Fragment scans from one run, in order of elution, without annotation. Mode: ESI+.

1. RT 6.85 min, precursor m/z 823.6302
126.0540:19
164.0270:18
249.2825:19
255.2341:78
256.2385:19
264.2702:18
281.1713:18
309.2782:27
310.2846:28
332.9357:20
341.3389:23
421.9713:20
461.2329:20
527.3176:26
566.5576:25
578.4480:24
652.3563:20
819.6817:41
820.5302:19
820.6655:28
822.0250:32
823.6266:999

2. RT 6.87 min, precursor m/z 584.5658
87.0460:47
91.0577:46
115.1065:31
156.0803:32
197.1314:39
255.2304:68
269.2641:32
283.2624:223
284.2693:72
284.2945:43
285.2680:50
311.2938:999
312.3008:193
344.2907:39
387.1665:35
411.1077:40
567.4474:32
582.1750:32
582.3479:70
582.4518:34
582.5790:32
584.5624:861

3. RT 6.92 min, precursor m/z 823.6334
138.0514:35
145.0121:21
204.0875:50
224.0371:23
255.2315:55
256.2388:27
257.2399:20
309.2756:23
311.2884:17
464.2775:24
525.3230:21
566.5492:108
576.4084:18
576.5261:26
657.6288:26
680.4388:18
780.9744:20
820.5297:19
820.6277:18
820.6780:29
822.0077:40
823.6268:999

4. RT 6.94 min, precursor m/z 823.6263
126.0924:17
133.1039:16
188.1305:16
210.1174:16
255.2287:16
256.2433:22
309.2813:64
310.2789:27
319.9435:17
417.0344:18
464.3140:16
521.2081:21
548.5488:28
566.5438:54
676.4354:19
715.0042:16
819.6638:36
820.5339:28
820.6523:35
821.6772:21
822.0150:38
823.6276:999

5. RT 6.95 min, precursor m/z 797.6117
111.1221:20
121.1020:16
184.0741:23
190.9096:18
227.1971:18
244.0757:17
255.2354:29
256.2480:16
309.2763:34
312.2971:43
340.2884:16
349.2865:16
393.0768:17
393.3239:17
538.5190:86
539.5109:25
600.3845:24
789.1843:16
793.6512:38
795.6315:20
796.0503:16
797.6148:999

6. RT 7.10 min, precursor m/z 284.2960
88.0774:61
90.0620:25
95.0831:59
97.0973:37
115.9608:32
117.0838:46
121.1000:33
131.1058:33
132.9878:29
142.1254:35
149.0259:37
192.8734:25
210.8893:25
233.9042:61
235.9159:31
247.2424:34
251.9163:59
259.8790:35
260.8968:36
261.8889:99
279.9052:218
284.2967:999

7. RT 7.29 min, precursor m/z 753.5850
81.0699:31
93.9609:24
98.9855:29
111.1210:27
123.1181:32
218.0471:21
255.2400:40
256.2399:48
297.2782:30
311.2893:31
372.7679:21
388.2632:21
436.2802:27
532.7180:36
544.1401:21
702.3927:23
711.9569:25
735.8619:22
749.6268:29
750.6336:52
751.6059:28
753.5855:999

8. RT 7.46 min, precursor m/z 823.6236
86.1073:14
113.0954:11
117.0533:14
190.9104:13
191.1075:12
191.1272:11
199.1846:11
246.1050:11
255.2329:35
256.2356:15
306.2072:13
310.2769:11
340.2939:17
440.7798:14
538.3907:15
640.5747:13
678.1843:12
820.6818:15
821.1929:14
821.5760:38
822.0126:14
823.6276:999

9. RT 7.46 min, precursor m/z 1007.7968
283.2647:999
284.2661:139
311.2945:816
312.3008:132
327.2929:21

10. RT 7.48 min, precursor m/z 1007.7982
283.2645:999
284.2682:201
311.2953:888
312.3001:213
327.2896:20
415.3454:28
443.3659:24

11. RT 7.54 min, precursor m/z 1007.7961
283.2644:983
284.2674:165
311.2958:999
312.2980:202
313.3045:24
327.2893:27
416.3468:28
443.3631:23

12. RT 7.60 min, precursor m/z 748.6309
89.0596:39
117.0925:39
133.0833:51
158.9856:48
227.2012:746
228.2044:80
255.2323:999
256.2343:80
283.2645:710
284.2665:126
285.8220:44
311.2931:406
312.2950:88
411.2684:144
412.2676:41
464.2769:53
579.4457:76
580.4612:37
732.6257:42
745.5927:108
746.5933:91
748.6272:934

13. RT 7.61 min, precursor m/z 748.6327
82.0724:47
85.0996:43
95.0849:50
140.9820:63
174.1141:50
190.8992:46
227.2013:574
255.2330:999
256.2402:103
273.6937:52
283.2623:682
284.2640:152
311.2955:539
312.3004:175
411.2714:111
464.2849:52
469.3283:43
605.8447:43
723.0639:52
745.5958:144
746.6026:55
748.6282:904

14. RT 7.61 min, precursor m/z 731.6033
85.1012:42
105.0367:39
220.9619:52
227.2026:500
228.2017:70
231.0531:41
255.2324:999
256.2385:291
283.2189:43
283.2639:914
284.2735:249
311.2943:719
312.2973:77
371.2461:52
389.7840:54
447.2326:48
589.5211:56
590.5211:50
728.4970:79
729.0050:70
729.5056:55
730.0029:44

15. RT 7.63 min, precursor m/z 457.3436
133.9749:79
184.0755:104
184.1340:93
219.2038:188
231.1505:95
309.2762:98
353.1899:84
355.1926:81
371.3258:84
451.7910:48
455.2689:67
457.3423:999

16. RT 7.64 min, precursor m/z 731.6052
109.1008:53
117.0920:92
123.0726:37
170.1209:41
175.1341:91
227.1423:48
227.2024:458
228.2070:126
255.2331:999
256.2372:108
283.2647:769
283.8289:50
284.2646:41
311.2955:746
312.2966:59
339.2260:42
426.2506:38
456.4184:40
589.5223:65
611.5784:39
727.9729:38
728.9946:95

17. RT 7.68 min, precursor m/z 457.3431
77.9271:87
116.9918:62
140.0809:107
151.1490:90
174.1366:101
184.1365:70
217.2020:101
220.9896:62
255.2178:84
317.0372:68
368.2555:79
377.2704:70
378.6791:79
436.4064:110
437.4178:101
445.8303:65
455.1556:70
457.3452:999

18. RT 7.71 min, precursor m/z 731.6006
87.0465:59
99.0801:28
102.1043:30
117.0904:73
135.1038:42
146.9205:28
175.1365:37
227.2010:553
228.2047:28
255.2326:999
256.2366:90
283.2644:746
284.2689:234
285.2691:76
297.2867:45
310.3080:25
311.2967:669
312.2984:98
589.5231:131
590.5141:27
704.9725:27
728.4950:78

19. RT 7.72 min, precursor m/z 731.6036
95.0842:37
134.0729:43
175.1312:53
195.1639:35
204.1621:44
227.2008:554
228.2079:148
233.1745:36
255.2333:679
256.2343:84
283.2633:999
284.2711:145
311.2943:501
312.2996:190
313.3093:45
341.3080:40
589.5172:109
710.6072:42
728.4852:37
728.5070:45
729.5076:56
729.7103:31

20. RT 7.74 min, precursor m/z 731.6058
95.0851:62
139.0346:51
146.1171:37
175.1342:54
202.1481:38
227.1994:815
228.2039:134
255.1913:53
255.2318:999
256.2337:275
283.2643:697
284.2674:112
285.2706:45
311.2960:757
312.3012:242
313.2739:51
355.3227:37
437.2167:42
589.5208:346
590.5192:73
591.5150:40
729.0076:51

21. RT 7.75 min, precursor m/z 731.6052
81.0732:45
101.0582:38
175.1344:87
176.1380:40
227.2031:803
255.2324:999
256.2380:105
269.2505:54
277.3039:42
283.2641:833
284.2659:126
311.2932:654
312.0014:64
312.2998:132
447.3697:39
589.5159:165
590.5300:74
704.9627:55
727.9897:89
728.4138:53
728.4864:99
729.5896:54

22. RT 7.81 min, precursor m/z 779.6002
81.0684:14
156.1002:19
177.1266:18
184.0797:21
233.1738:17
255.2298:32
283.9634:17
305.7209:15
309.2805:18
311.2920:25
551.3892:23
626.3894:16
670.9747:15
673.1518:14
693.9908:99
695.9962:14
738.5073:19
756.0237:15
775.6382:16
776.6598:53
777.6634:21
779.6006:999

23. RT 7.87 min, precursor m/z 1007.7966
283.2634:999
284.2678:241
285.2719:25
311.2955:998
312.2988:184
443.3727:32

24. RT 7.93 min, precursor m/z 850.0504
156.0992:41
245.9375:113
246.9213:55
250.9152:39
283.2619:53
284.2672:40
297.2781:83
299.2578:38
309.2812:58
311.2950:88
317.9490:69
319.9363:49
335.9515:36
543.9592:64
675.9852:87
676.9813:44
693.9985:44
807.9957:999
808.9995:152
810.0033:36
846.6151:41
850.0435:119

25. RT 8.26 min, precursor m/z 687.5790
87.0439:32
95.0840:54
97.0975:43
115.1079:29
117.0918:30
157.1252:45
177.1157:34
227.2007:768
228.2027:88
229.0706:22
233.0756:24
255.1444:30
255.2317:999
256.2402:172
283.2650:757
284.2678:159
311.2972:737
312.2996:179
415.3483:28
550.5108:31
685.5175:69
686.0067:48

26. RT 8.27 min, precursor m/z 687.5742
82.0725:24
87.0546:24
115.0238:25
137.1101:33
201.1277:24
227.2027:887
228.2050:146
229.2072:23
244.1715:31
244.7630:33
255.1572:26
255.2325:999
256.2354:143
283.2641:965
284.2682:191
311.2952:652
312.2993:196
327.2970:37
331.0984:28
425.3244:31
599.9506:26
685.4794:25

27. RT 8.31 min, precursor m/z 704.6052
115.0753:49
117.0910:95
125.0004:63
156.1035:153
175.1336:67
184.0769:121
227.1671:64
227.2029:647
228.2058:108
233.1613:63
255.2316:434
256.2372:41
283.2654:584
284.2683:102
311.2946:999
312.2898:83
563.5080:156
564.5215:61
701.5692:103
701.6572:61
702.5806:191
704.5977:165

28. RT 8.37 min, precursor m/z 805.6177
87.0450:96
101.0929:22
117.0907:36
156.0936:24
175.1311:27
184.0764:27
193.1365:21
227.2069:28
283.2653:59
313.3023:31
346.2751:22
399.2427:28
434.4623:23
522.1376:23
653.0330:27
743.6254:21
760.5300:21
801.5577:48
802.5646:47
803.4580:21
803.5739:22
805.6180:999

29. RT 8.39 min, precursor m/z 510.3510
133.0823:205
134.9566:158
164.9860:239
176.9722:260
177.1160:192
181.0014:380
184.0007:226
207.0215:278
221.0285:196
251.0424:184
255.0557:166
255.1246:171
256.2656:213
283.2639:260
294.1852:196
295.0740:184
298.1061:162
311.2942:999
323.1851:213
338.1974:209
353.8567:188
510.3459:359

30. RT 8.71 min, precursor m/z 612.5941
236.2360:26
243.2103:25
250.2568:25
283.2641:62
284.2702:23
284.7820:20
309.2278:31
311.2964:999
312.2959:186
313.3096:25
591.5857:44
609.5396:24
610.4194:30
612.5932:560

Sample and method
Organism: Homo sapiens
Mass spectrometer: maXis
Run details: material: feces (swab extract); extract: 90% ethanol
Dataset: AMG 500 09202016
